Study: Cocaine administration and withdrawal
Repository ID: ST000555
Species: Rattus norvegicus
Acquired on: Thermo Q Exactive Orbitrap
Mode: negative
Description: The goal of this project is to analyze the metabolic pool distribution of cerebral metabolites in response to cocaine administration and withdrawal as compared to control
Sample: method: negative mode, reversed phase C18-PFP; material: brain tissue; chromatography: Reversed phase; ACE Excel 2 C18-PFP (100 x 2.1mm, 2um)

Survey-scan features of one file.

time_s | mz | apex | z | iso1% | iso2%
155 | 389.2 | 4.4e4 | 1 | 18 | -
155 | 309.1 | 1.4e5 | 1 | 14 | 7
156 | 940.2 | 5.2e4 | 1 | 7 | -
156 | 486.1 | 4.2e4 | 1 | 28 | 13
157 | 414.1 | 1.6e5 | 1 | 25 | 5
158 | 389.1 | 1.4e6 | 1 | 18 | 7
158 | 194.1 | 1.4e5 | 1 | 8 | -
158 | 801.1 | 6.7e4 | 1 | 30 | 28
158 | 795.7 | 5.8e4 | 1 | 32 | 22
161 | 225.2 | 5.2e4 | - | - | -
161 | 422.1 | 7.8e4 | 1 | 32 | -
161 | 424.1 | 5.9e4 | 1 | 25 | 8
163 | 446.1 | 3.2e5 | 1 | 24 | 9
164 | 414.1 | 1.5e6 | 1 | 23 | 4
165 | 828.8 | 3.1e5 | 1 | 42 | 12
165 | 335.1 | 1.0e5 | 1 | 15 | 9
165 | 851.1 | 5.1e4 | 1 | 52 | 29
165 | 355.1 | 4.6e4 | 1 | 26 | 10
165 | 187.0 | 1.5e5 | 1 | 10 | 5
167 | 400.2 | 9.0e4 | 1 | 26 | 10
169 | 410.3 | 6.5e4 | 1 | 20 | 5
170 | 951.9 | 1.6e5 | - | - | -
170 | 865.4 | 9.1e4 | - | - | -
170 | 793.1 | 8.1e4 | - | - | -
170 | 265.1 | 6.3e4 | 1 | 14 | -
170 | 732.1 | 4.8e4 | 1 | 11 | 6
172 | 337.2 | 2.2e5 | 1 | 17 | 7
174 | 471.1 | 2.3e5 | 1 | 32 | 10
174 | 419.1 | 8.0e4 | 1 | 29 | -
175 | 198.0 | 4.6e6 | 1 | 10 | -
175 | 200.0 | 1.6e6 | 1 | 9 | -
175 | 396.8 | 5.7e5 | 1 | 30 | -
175 | 398.8 | 4.0e5 | 1 | 21 | 21
175 | 427.3 | 9.1e4 | 1 | 28 | 17
175 | 618.1 | 8.5e4 | 1 | 43 | -
175 | 620.1 | 8.4e4 | 1 | 50 | -
175 | 818.9 | 6.2e4 | 1 | 66 | -
175 | 821.0 | 6.1e4 | 1 | 49 | -
175 | 396.2 | 5.8e4 | - | - | -
175 | 438.3 | 6.2e4 | 1 | 27 | 13
175 | 181.0 | 5.4e4 | 1 | 15 | -
175 | 736.0 | 1.4e5 | 1 | 45 | -
176 | 360.1 | 7.3e5 | 1 | 18 | -
176 | 443.9 | 8.2e4 | 1 | 27 | 27
176 | 371.1 | 6.0e4 | 1 | 24 | -
176 | 738.1 | 5.3e4 | 1 | 36 | 28
176 | 245.1 | 2.9e5 | 1 | 17 | 2
176 | 362.1 | 2.4e5 | 1 | 17 | 3
176 | 605.9 | 2.0e5 | 1 | 28 | 30
176 | 898.0 | 9.4e4 | 1 | 33 | -
176 | 537.0 | 8.8e4 | 1 | 32 | 18
176 | 491.1 | 5.3e4 | 1 | 29 | 10
177 | 720.9 | 3.1e5 | 1 | 43 | -
177 | 723.0 | 1.8e5 | 1 | 38 | 28
180 | 735.9 | 5.2e4 | 1 | 44 | -
181 | 255.1 | 8.0e5 | 1 | 18 | 2
181 | 750.9 | 2.5e5 | 1 | 45 | 19
181 | 915.5 | 1.2e5 | 1 | 6 | -
181 | 375.2 | 5.9e4 | 1 | 24 | -
181 | 750.2 | 5.2e4 | - | - | -
181 | 762.9 | 5.1e4 | - | - | -
181 | 528.3 | 1.6e5 | 1 | 27 | 6
181 | 832.3 | 1.2e5 | 1 | 7 | -
181 | 726.1 | 1.1e5 | 1 | 40 | 14
182 | 350.1 | 2.2e5 | 1 | 18 | 8
182 | 471.2 | 8.3e4 | 1 | 26 | 9
185 | 530.9 | 3.7e5 | 1 | 25 | 14
185 | 265.1 | 1.5e6 | 1 | 15 | 6
186 | 293.1 | 3.1e5 | 1 | 17 | 7
186 | 558.7 | 5.6e4 | - | - | -
186 | 666.7 | 9.9e4 | - | - | -
187 | 912.7 | 9.4e4 | 1 | 11 | -
187 | 829.5 | 5.5e4 | - | - | -
188 | 226.1 | 9.0e4 | 1 | 27 | -
188 | 242.0 | 9.0e5 | 1 | 12 | -
188 | 244.0 | 8.7e5 | 1 | 10 | 1
188 | 486.8 | 1.6e5 | 1 | 39 | -
188 | 484.8 | 1.1e5 | - | - | -
188 | 486.2 | 9.6e4 | - | - | -
188 | 488.8 | 9.5e4 | 1 | 18 | 4
188 | 509.0 | 4.8e4 | 1 | 38 | -
189 | 528.3 | 3.9e5 | 1 | 29 | 7
189 | 619.4 | 4.3e4 | 1 | 44 | 13
192 | 431.2 | 7.0e4 | 1 | 20 | 12
196 | 409.2 | 1.3e5 | 1 | 25 | 11
196 | 337.1 | 2.1e5 | 1 | 20 | 4
196 | 675.1 | 6.1e4 | 1 | 44 | 19
202 | 350.1 | 5.2e4 | 1 | 20 | 8
203 | 409.3 | 6.5e4 | 1 | 26 | 8
203 | 431.2 | 8.9e4 | 1 | 19 | 7
205 | 335.1 | 4.6e4 | 1 | 19 | 12
208 | 895.0 | 2.9e5 | 1 | 25 | 3
210 | 329.2 | 6.8e4 | 1 | 17 | -
210 | 995.7 | 4.3e4 | 1 | 37 | 7
211 | 723.4 | 7.7e4 | - | - | -
217 | 457.2 | 6.0e4 | 1 | 27 | 10
217 | 451.4 | 1.6e5 | 1 | 31 | 4
217 | 513.1 | 6.6e4 | 1 | 40 | -
220 | 410.2 | 6.7e4 | - | - | -
220 | 411.3 | 4.2e4 | 1 | 23 | 10
221 | 915.7 | 5.5e4 | 1 | 32 | -
224 | 880.6 | 1.0e5 | - | - | -
225 | 997.9 | 7.4e4 | 1 | 40 | -
225 | 257.2 | 6.2e4 | 1 | 17 | -
228 | 973.8 | 1.9e5 | 1 | 35 | -
228 | 984.8 | 4.6e4 | 1 | 36 | -
228 | 969.3 | 1.8e5 | 1 | 35 | 5
230 | 457.2 | 2.6e5 | 1 | 28 | 10
231 | 987.8 | 2.6e5 | 1 | 26 | 5
232 | 998.7 | 7.4e4 | 1 | 42 | -
236 | 269.1 | 5.5e4 | 1 | 15 | -
236 | 413.3 | 1.0e5 | 1 | 22 | 12
238 | 980.8 | 1.6e5 | 1 | 31 | -
244 | 158.2 | 2.5e6 | 1 | 8 | 1
244 | 157.3 | 4.3e5 | - | - | -
244 | 355.2 | 2.8e5 | 1 | 18 | 4
244 | 156.3 | 8.6e4 | - | - | -
247 | 487.3 | 1.9e6 | 1 | 25 | 5
247 | 243.3 | 7.1e5 | 1 | 3 | -
247 | 975.4 | 2.9e5 | 1 | 46 | 13
247 | 509.3 | 1.2e5 | 1 | 29 | 9
247 | 997.4 | 1.0e5 | 1 | 51 | 22
247 | 355.2 | 6.1e4 | 1 | 25 | -
248 | 283.2 | 3.1e5 | 1 | 19 | 2
248 | 594.3 | 9.3e4 | 1 | 27 | 16
248 | 296.7 | 5.7e4 | - | - | -
250 | 393.3 | 8.9e5 | 1 | 20 | 8
250 | 196.2 | 1.2e5 | 1 | 8 | 2
250 | 444.3 | 1.2e5 | 1 | 25 | -
250 | 415.2 | 8.2e4 | 1 | 23 | 8
251 | 617.2 | 4.7e4 | - | - | -
252 | 471.4 | 6.2e4 | 1 | 27 | 9
253 | 446.3 | 6.8e4 | 1 | 28 | 8
256 | 395.3 | 2.2e5 | 1 | 19 | 8
261 | 395.3 | 5.5e4 | 1 | 22 | 24
261 | 745.0 | 4.3e4 | - | - | -
264 | 285.2 | 5.6e5 | 1 | 17 | 2
264 | 142.2 | 6.2e4 | - | - | -
266 | 395.3 | 7.3e4 | 1 | 22 | 13
267 | 309.2 | 1.2e5 | 1 | 21 | 6
267 | 444.3 | 9.1e4 | 1 | 38 | -
267 | 471.3 | 8.5e4 | 1 | 27 | -
267 | 187.1 | 5.8e4 | - | - | -
271 | 471.3 | 1.2e5 | 1 | 23 | 5
272 | 333.3 | 2.6e5 | 1 | 24 | 4
273 | 341.2 | 4.5e4 | 1 | 18 | -
275 | 397.3 | 4.3e4 | 1 | 25 | 11
276 | 157.1 | 5.5e4 | 1 | 14 | -
277 | 335.2 | 8.8e4 | 1 | 19 | 9
279 | 293.2 | 5.2e5 | 1 | 20 | 3
280 | 311.3 | 1.1e6 | 1 | 20 | 2
280 | 155.2 | 1.1e5 | - | - | -
280 | 333.2 | 8.2e4 | 1 | 23 | -
281 | 243.2 | 3.2e5 | 1 | 14 | 1
283 | 364.2 | 4.8e4 | 1 | 22 | -
283 | 335.3 | 4.8e4 | 1 | 29 | 9
284 | 357.2 | 7.4e4 | 1 | 18 | -
284 | 377.2 | 2.0e5 | 1 | 18 | 10
284 | 422.3 | 7.1e4 | 1 | 24 | -
288 | 359.3 | 5.7e4 | 1 | 28 | -
289 | 380.0 | 1.0e5 | 1 | 36 | -
289 | 382.0 | 5.9e4 | 1 | 25 | 26
289 | 374.3 | 5.0e4 | 1 | 25 | -
289 | 422.2 | 1.4e5 | 1 | 29 | 8
290 | 406.2 | 1.1e5 | 1 | 23 | 6
290 | 379.3 | 4.9e4 | - | - | -
291 | 999.8 | 6.2e4 | - | - | -
292 | 541.4 | 5.0e5 | 1 | 29 | 9
292 | 313.3 | 3.7e5 | 1 | 18 | -
292 | 277.2 | 6.3e4 | 1 | 17 | -
293 | 361.3 | 1.2e5 | 1 | 24 | -
293 | 287.3 | 5.3e4 | 1 | 17 | -
293 | 394.3 | 4.8e4 | 1 | 38 | 11
294 | 397.3 | 6.8e4 | 1 | 23 | -
294 | 190.2 | 5.8e6 | 1 | 10 | 1
294 | 189.4 | 1.6e6 | - | - | -
294 | 241.2 | 3.9e5 | - | - | -
294 | 188.4 | 1.7e5 | - | - | -
296 | 171.1 | 5.9e4 | - | - | -
296 | 297.2 | 8.2e4 | 1 | 17 | 13
296 | 376.3 | 4.8e4 | - | - | -
296 | 242.2 | 4.7e4 | - | - | -
297 | 422.3 | 1.4e5 | 1 | 25 | 8
299 | 514.3 | 3.1e5 | 1 | 30 | 11
300 | 445.1 | 4.6e4 | - | - | -
300 | 379.3 | 6.0e6 | 1 | 22 | 7
300 | 758.9 | 5.5e5 | 1 | 47 | 15
300 | 781.4 | 2.7e5 | 1 | 38 | 17
300 | 243.2 | 1.4e5 | - | - | -
300 | 401.3 | 5.5e4 | 1 | 26 | -
301 | 241.3 | 2.4e5 | - | - | -
301 | 809.4 | 7.4e4 | 1 | 35 | 16
301 | 407.3 | 9.9e5 | 1 | 28 | 4
301 | 837.5 | 9.9e4 | 1 | 49 | 16
301 | 815.3 | 6.7e4 | 1 | 60 | 27
301 | 491.0 | 6.7e4 | 1 | 37 | 20
302 | 279.2 | 4.9e4 | 1 | 21 | -
302 | 316.1 | 4.2e4 | - | - | -
302 | 223.2 | 1.3e5 | 1 | 15 | -
303 | 243.2 | 8.5e5 | 1 | 14 | 2
304 | 293.2 | 5.3e4 | 1 | 22 | -
304 | 221.2 | 1.8e6 | 1 | 15 | -
304 | 269.2 | 2.7e5 | 1 | 17 | -
304 | 197.2 | 1.3e5 | 1 | 21 | -
304 | 255.2 | 1.2e5 | 1 | 12 | -
304 | 327.3 | 7.7e4 | 1 | 33 | -
304 | 657.2 | 4.6e4 | - | - | -
304 | 194.1 | 4.2e4 | - | - | -
305 | 277.1 | 4.9e5 | 1 | 16 | -
305 | 525.4 | 4.7e4 | 1 | 33 | 18
306 | 249.2 | 2.6e5 | 1 | 14 | 4
306 | 942.0 | 7.8e4 | - | - | -
306 | 886.6 | 6.3e4 | - | - | -
307 | 315.3 | 5.9e4 | - | - | -
307 | 946.8 | 4.7e4 | - | - | -
307 | 659.3 | 4.2e5 | 1 | 28 | -
307 | 681.2 | 1.4e5 | 1 | 34 | -
307 | 241.2 | 1.4e5 | 1 | 17 | -
307 | 329.3 | 5.3e4 | - | - | -
307 | 902.8 | 4.4e4 | - | - | -
308 | 635.3 | 1.8e6 | 1 | 27 | 7
308 | 317.2 | 3.9e5 | 1 | 13 | -
308 | 271.3 | 3.3e5 | 1 | 21 | 5
308 | 657.2 | 2.7e5 | 1 | 30 | -
308 | 295.2 | 2.2e5 | 1 | 19 | -
309 | 978.1 | 9.0e4 | - | - | -
309 | 448.4 | 5.6e4 | - | - | -
309 | 391.3 | 2.0e5 | 1 | 20 | 7
309 | 319.3 | 4.5e4 | 1 | 23 | -
310 | 223.2 | 1.8e6 | 1 | 15 | -
310 | 428.9 | 7.5e4 | 1 | 26 | 22
310 | 247.1 | 9.6e6 | 1 | 17 | 2
310 | 363.3 | 1.5e6 | 1 | 22 | 8
310 | 211.2 | 1.8e5 | 1 | 24 | -
310 | 494.8 | 1.5e5 | - | - | -
310 | 705.3 | 4.2e4 | 1 | 39 | 19
311 | 661.3 | 1.1e6 | 1 | 29 | 8
311 | 199.2 | 9.1e5 | 1 | 12 | 2
311 | 683.3 | 2.6e5 | 1 | 28 | 12
311 | 330.3 | 1.5e5 | - | - | -
311 | 285.3 | 4.8e4 | - | - | -
312 | 445.2 | 6.6e4 | 1 | 33 | 17
312 | 397.2 | 5.6e4 | - | - | -
313 | 261.2 | 5.6e4 | 1 | 28 | -
313 | 225.2 | 5.2e6 | 1 | 15 | 2
313 | 265.2 | 7.1e4 | - | - | -
314 | 297.2 | 6.6e5 | - | - | -
314 | 286.2 | 8.1e4 | 1 | 22 | -
314 | 663.3 | 6.5e4 | 1 | 52 | -
314 | 249.2 | 1.3e7 | 1 | 19 | 2
314 | 499.1 | 2.9e5 | 1 | 25 | -
314 | 501.1 | 9.5e4 | 1 | 17 | -
314 | 474.6 | 8.1e4 | 1 | 34 | -
314 | 273.1 | 6.7e4 | 1 | 28 | -
314 | 441.3 | 5.7e4 | 1 | 47 | -
315 | 591.3 | 9.0e4 | 1 | 32 | -
315 | 237.2 | 5.8e4 | - | - | -
315 | 213.2 | 9.5e6 | 1 | 14 | 1
315 | 299.2 | 1.1e6 | 1 | 19 | -
315 | 983.4 | 6.3e4 | - | - | -
315 | 385.1 | 6.0e4 | 1 | 23 | -
316 | 399.0 | 1.5e5 | 1 | 25 | -
316 | 275.2 | 3.1e6 | 1 | 19 | 3
316 | 233.2 | 4.8e4 | 1 | 20 | -
316 | 263.3 | 6.2e4 | 1 | 25 | -
316 | 394.9 | 4.8e4 | - | - | -
317 | 251.2 | 4.4e6 | 1 | 16 | -
317 | 311.2 | 5.6e5 | 1 | 19 | 7
317 | 542.2 | 7.4e4 | 1 | 49 | -
317 | 239.2 | 1.0e6 | 1 | 18 | -
317 | 617.3 | 1.0e6 | 1 | 33 | -
317 | 291.2 | 6.6e4 | 1 | 22 | -
317 | 639.1 | 5.0e4 | 1 | 33 | -
317 | 929.4 | 4.4e4 | - | - | -
318 | 518.2 | 8.3e4 | 1 | 20 | -
318 | 421.4 | 4.5e4 | - | - | -
318 | 254.4 | 2.6e6 | - | - | -
318 | 593.3 | 1.0e6 | 1 | 32 | -
318 | 227.2 | 1.1e7 | 1 | 14 | 1
318 | 494.2 | 1.6e5 | 1 | 19 | -
319 | 454.8 | 1.2e5 | - | - | -
319 | 528.5 | 7.6e4 | - | - | -
319 | 323.1 | 4.3e4 | - | - | -
319 | 301.2 | 3.1e7 | 1 | 20 | 3
319 | 277.2 | 2.2e7 | 1 | 19 | 3
319 | 578.7 | 1.5e6 | 1 | 40 | -
319 | 577.9 | 7.5e5 | - | - | -
319 | 569.3 | 7.3e5 | 1 | 23 | 11
319 | 555.0 | 7.2e5 | 1 | 47 | -
319 | 603.8 | 7.0e5 | - | - | -
319 | 660.3 | 1.7e5 | 1 | 37 | 23
319 | 632.7 | 8.9e4 | 1 | 32 | -
319 | 385.0 | 6.9e4 | - | - | -
319 | 940.1 | 5.7e4 | - | - | -
319 | 681.9 | 5.3e4 | - | - | -
319 | 265.3 | 2.6e5 | 1 | 24 | -
319 | 554.4 | 2.5e5 | - | - | -
319 | 636.4 | 8.9e4 | 1 | 19 | -
320 | 325.2 | 6.1e5 | 1 | 22 | -
320 | 792.0 | 5.9e4 | - | - | -
320 | 518.9 | 4.6e4 | - | - | -
320 | 253.2 | 8.8e7 | 1 | 17 | 2
320 | 506.9 | 1.4e7 | 1 | 28 | 4
320 | 505.7 | 1.2e6 | - | - | -
320 | 324.3 | 1.7e5 | - | - | -
320 | 584.9 | 8.8e4 | - | - | -
320 | 944.9 | 7.6e4 | - | - | -
320 | 299.9 | 7.4e4 | - | - | -
320 | 800.2 | 6.0e4 | 1 | 31 | -
320 | 293.3 | 4.2e4 | - | - | -
321 | 506.2 | 1.6e6 | - | - | -
321 | 619.3 | 1.6e6 | 1 | 29 | -
321 | 530.5 | 2.0e5 | - | - | -
321 | 520.2 | 1.9e5 | 1 | 22 | -
321 | 299.1 | 1.6e5 | - | - | -
321 | 612.4 | 8.3e4 | - | - | -
321 | 945.6 | 7.8e4 | - | - | -
321 | 529.4 | 5.3e4 | - | - | -
321 | 495.1 | 6.9e5 | 1 | 35 | 13
321 | 241.3 | 4.5e6 | 1 | 16 | 2
321 | 595.3 | 2.8e6 | 1 | 34 | 6
322 | 315.3 | 1.2e5 | - | - | -
322 | 235.2 | 5.8e4 | - | - | -
322 | 327.2 | 4.0e6 | 1 | 24 | -
322 | 532.5 | 1.2e5 | - | - | -
322 | 544.4 | 6.1e4 | - | - | -
322 | 303.2 | 2.9e7 | 1 | 20 | 2
322 | 606.7 | 9.3e5 | 1 | 34 | -
322 | 481.3 | 7.3e5 | - | - | -
322 | 662.3 | 1.1e5 | - | - | -
322 | 760.6 | 8.1e4 | - | - | -
322 | 386.9 | 7.7e4 | - | - | -
322 | 653.5 | 7.2e4 | - | - | -
322 | 446.5 | 7.1e4 | 1 | 35 | -
322 | 682.8 | 5.9e4 | - | - | -
322 | 645.5 | 5.7e4 | - | - | -
322 | 349.1 | 5.5e4 | - | - | -
323 | 279.2 | 6.9e7 | 1 | 20 | 2
323 | 558.9 | 3.8e6 | 1 | 41 | 13
323 | 582.8 | 2.2e6 | - | - | -
323 | 558.3 | 1.3e6 | - | - | -
323 | 339.3 | 4.6e5 | 1 | 13 | 9
323 | 581.8 | 4.1e5 | - | - | -
323 | 325.0 | 1.9e5 | - | - | -
323 | 611.0 | 1.6e5 | - | - | -
323 | 663.4 | 1.0e5 | - | - | -
323 | 629.5 | 9.8e4 | - | - | -
323 | 585.1 | 9.1e4 | 1 | 49 | -
323 | 634.8 | 8.4e4 | - | - | -
323 | 533.2 | 8.2e4 | - | - | -
323 | 363.1 | 4.7e4 | - | - | -
323 | 638.4 | 3.5e5 | 1 | 25 | -
323 | 557.6 | 2.3e5 | - | - | -
323 | 716.5 | 1.7e5 | 1 | 71 | -
324 | 547.2 | 3.2e5 | 1 | 45 | -
324 | 546.5 | 2.8e5 | - | - | -
324 | 621.4 | 1.8e5 | 1 | 30 | 12
324 | 291.3 | 1.5e5 | 1 | 22 | -
324 | 571.2 | 1.2e5 | - | - | -
324 | 593.3 | 4.9e4 | - | - | -
324 | 267.3 | 6.9e6 | 1 | 19 | 2
324 | 608.8 | 2.9e5 | - | - | -
324 | 413.0 | 5.7e4 | - | - | -
324 | 472.2 | 4.3e4 | - | - | -
325 | 329.3 | 1.8e7 | 1 | 21 | -
325 | 659.0 | 2.4e5 | 1 | 68 | -
325 | 609.3 | 1.7e5 | - | - | -
325 | 660.9 | 1.1e5 | - | - | -
325 | 221.2 | 1.7e5 | - | - | -
325 | 286.5 | 1.0e5 | - | - | -
325 | 285.5 | 5.5e4 | - | - | -
325 | 522.2 | 1.0e6 | 1 | 30 | 5
325 | 534.6 | 1.4e5 | - | - | -
325 | 584.8 | 1.3e5 | - | - | -
325 | 544.3 | 9.1e4 | 1 | 35 | -
325 | 222.3 | 4.6e4 | - | - | -
325 | 874.8 | 4.6e4 | - | - | -
326 | 305.3 | 8.4e6 | 1 | 21 | 2
326 | 560.8 | 9.9e5 | - | - | -
326 | 597.3 | 3.3e5 | 1 | 51 | -
326 | 367.6 | 1.1e5 | - | - | -
326 | 588.2 | 5.3e4 | - | - | -
326 | 255.3 | 8.1e7 | 1 | 17 | 2
326 | 510.9 | 1.7e7 | 1 | 22 | 5
326 | 533.5 | 7.0e4 | - | - | -
326 | 389.0 | 6.3e4 | - | - | -
326 | 602.2 | 4.8e4 | 1 | 37 | -
327 | 293.3 | 2.0e5 | 1 | 27 | -
327 | 473.3 | 2.0e6 | 1 | 39 | 7
327 | 351.2 | 2.5e5 | - | - | -
327 | 352.4 | 9.8e4 | - | - | -
327 | 877.5 | 5.4e4 | - | - | -
327 | 536.7 | 1.2e6 | 1 | 27 | 8
327 | 536.0 | 1.2e5 | - | - | -
328 | 561.6 | 9.3e5 | - | - | -
328 | 498.3 | 7.9e5 | 1 | 29 | -
328 | 267.3 | 2.7e5 | - | - | -
328 | 586.6 | 2.0e5 | 1 | 44 | -
328 | 549.1 | 7.9e4 | - | - | -
328 | 627.2 | 6.4e4 | - | - | -
